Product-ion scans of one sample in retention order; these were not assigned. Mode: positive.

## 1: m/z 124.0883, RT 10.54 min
- 124.0878|1.00
- 123.0547|0.25
- 123.0927|0.23
- 122.9689|0.07
- 123.9680|0.06
- 124.0410|0.03

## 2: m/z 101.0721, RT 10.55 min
- 101.0714|1.00
- 98.0099|0.16
- 89.0045|0.10

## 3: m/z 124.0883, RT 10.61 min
- 124.0886|1.00
- 105.0441|0.02
- 115.9653|0.02
- 116.9725|0.02

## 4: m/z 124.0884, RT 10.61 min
- 124.0881|1.00
- 116.9736|0.03

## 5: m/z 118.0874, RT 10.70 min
- 118.0873|1.00
- 76.9342|0.17
- 78.0093|0.07
- 104.9394|0.07
- 102.9625|0.06

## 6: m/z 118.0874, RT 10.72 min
- 118.0864|1.00
- 85.9467|0.04
- 94.9449|0.04

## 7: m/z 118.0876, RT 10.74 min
- 118.0882|1.00
- 117.9610|0.29
- 116.9738|0.20
- 118.1205|0.10
- 117.0647|0.03

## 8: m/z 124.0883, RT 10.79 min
- 124.0879|1.00
- 100.0050|0.02
- 115.9634|0.02

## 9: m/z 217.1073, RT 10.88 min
- 217.1060|1.00
- 151.9463|0.16
- 176.9443|0.12
- 134.9269|0.11
- 174.9563|0.11
- 153.9378|0.11
- 199.1030|0.08

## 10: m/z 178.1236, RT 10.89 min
- 178.1250|1.00
- 119.0524|0.25
- 145.0921|0.07
- 115.9614|0.06
- 160.9964|0.06
- 153.9354|0.05
- 137.9297|0.05
- 144.9072|0.04
- 145.1730|0.03

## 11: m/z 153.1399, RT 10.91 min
- 153.1397|1.00
- 125.1066|0.03
- 124.0876|0.03
- 150.0965|0.02

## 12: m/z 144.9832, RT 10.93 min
- 144.9841|1.00
- 121.9672|0.62
- 131.9624|0.21
- 122.9714|0.07
- 118.9687|0.05
- 117.9613|0.04
- 87.9747|0.04

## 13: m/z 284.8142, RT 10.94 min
- 261.8971|1.00
- 279.9053|0.66
- 283.2835|0.29
- 243.8865|0.27
- 284.8153|0.25
- 283.1449|0.17
- 263.8903|0.15
- 90.9766|0.11
- 244.8863|0.11
- 281.9087|0.11

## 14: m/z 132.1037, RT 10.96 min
- 132.1003|1.00
- 111.0205|0.95
- 86.0979|0.89
- 97.0118|0.24
- 120.0295|0.17
- 121.9643|0.15
- 100.0961|0.08

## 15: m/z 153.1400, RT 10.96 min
- 153.1397|1.00
- 94.0310|0.02

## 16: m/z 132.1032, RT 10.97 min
- 86.0975|1.00
- 132.1035|0.88
- 111.0221|0.39
- 120.0221|0.16
- 121.9654|0.11
- 97.0119|0.08
- 89.0042|0.07
- 109.0176|0.07
- 106.0107|0.07
- 110.9575|0.05

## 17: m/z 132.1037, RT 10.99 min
- 132.1044|1.00
- 86.0990|0.69
- 120.0258|0.31
- 121.9698|0.29
- 111.0213|0.12
- 121.0276|0.11
- 111.0051|0.10
- 115.9670|0.09
- 123.0193|0.07
- 109.0199|0.07

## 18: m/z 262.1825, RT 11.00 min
- 262.1810|1.00
- 256.8890|0.15
- 206.1210|0.09
- 151.0894|0.09
- 220.8649|0.08
- 80.9488|0.07
- 147.1132|0.07
- 235.8996|0.07
- 162.9097|0.05
- 216.1469|0.05

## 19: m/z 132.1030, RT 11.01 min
- 86.0973|1.00
- 132.1048|0.51
- 111.0228|0.27
- 120.0276|0.14
- 111.0731|0.11
- 97.0138|0.08
- 121.9697|0.08
- 123.9654|0.06
- 124.1472|0.05

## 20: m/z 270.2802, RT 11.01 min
- 270.2812|1.00
- 189.1098|0.12
- 268.2557|0.11
- 137.0457|0.10
- 190.9022|0.07
- 91.9802|0.06
- 85.0950|0.04

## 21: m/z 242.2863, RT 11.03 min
- 242.2836|1.00
- 179.9937|0.10
- 177.9583|0.07
- 187.1235|0.07
- 184.8882|0.06
- 196.1693|0.06
- 199.9904|0.05
- 238.8765|0.04

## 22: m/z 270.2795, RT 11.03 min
- 270.2814|1.00
- 171.0862|0.09
- 97.1021|0.09
- 149.0857|0.08
- 96.9203|0.07
- 111.1183|0.06
- 135.0013|0.06
- 211.0025|0.04

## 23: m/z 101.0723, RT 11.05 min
- 101.0727|1.00
- 98.0121|0.19

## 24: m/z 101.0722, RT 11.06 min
- 101.0722|1.00
- 89.0033|0.07
- 98.0063|0.02

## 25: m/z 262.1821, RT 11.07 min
- 262.1836|1.00
- 205.0650|0.22
- 116.9709|0.13
- 120.0924|0.11
- 192.8748|0.10
- 217.1573|0.10
- 245.0860|0.10
- 113.0561|0.09
- 161.1037|0.08
- 238.8783|0.08

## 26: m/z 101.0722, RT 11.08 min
- 101.0714|1.00
- 98.0094|0.14

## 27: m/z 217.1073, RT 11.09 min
- 217.1059|1.00
- 133.9311|0.11
- 188.0894|0.11
- 176.1529|0.10
- 199.0846|0.09
- 80.9508|0.08
- 153.9354|0.08
- 153.9151|0.06
- 151.9458|0.05

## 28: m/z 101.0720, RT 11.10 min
- 101.0733|1.00
- 98.0068|0.06
- 79.9992|0.05

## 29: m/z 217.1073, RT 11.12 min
- 217.1068|1.00
- 80.9484|0.23
- 174.9582|0.15
- 135.9297|0.10
- 192.9690|0.07
- 110.0874|0.07
- 187.0964|0.06
- 133.9279|0.05

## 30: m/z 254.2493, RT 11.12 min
- 254.2473|1.00
- 184.8979|0.16
- 82.0267|0.13
- 125.0985|0.12
- 173.0887|0.12
- 119.0881|0.11
- 212.2456|0.10
- 237.1160|0.10
- 138.9085|0.07
- 213.1164|0.07

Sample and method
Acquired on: maXis
Run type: blank
Project: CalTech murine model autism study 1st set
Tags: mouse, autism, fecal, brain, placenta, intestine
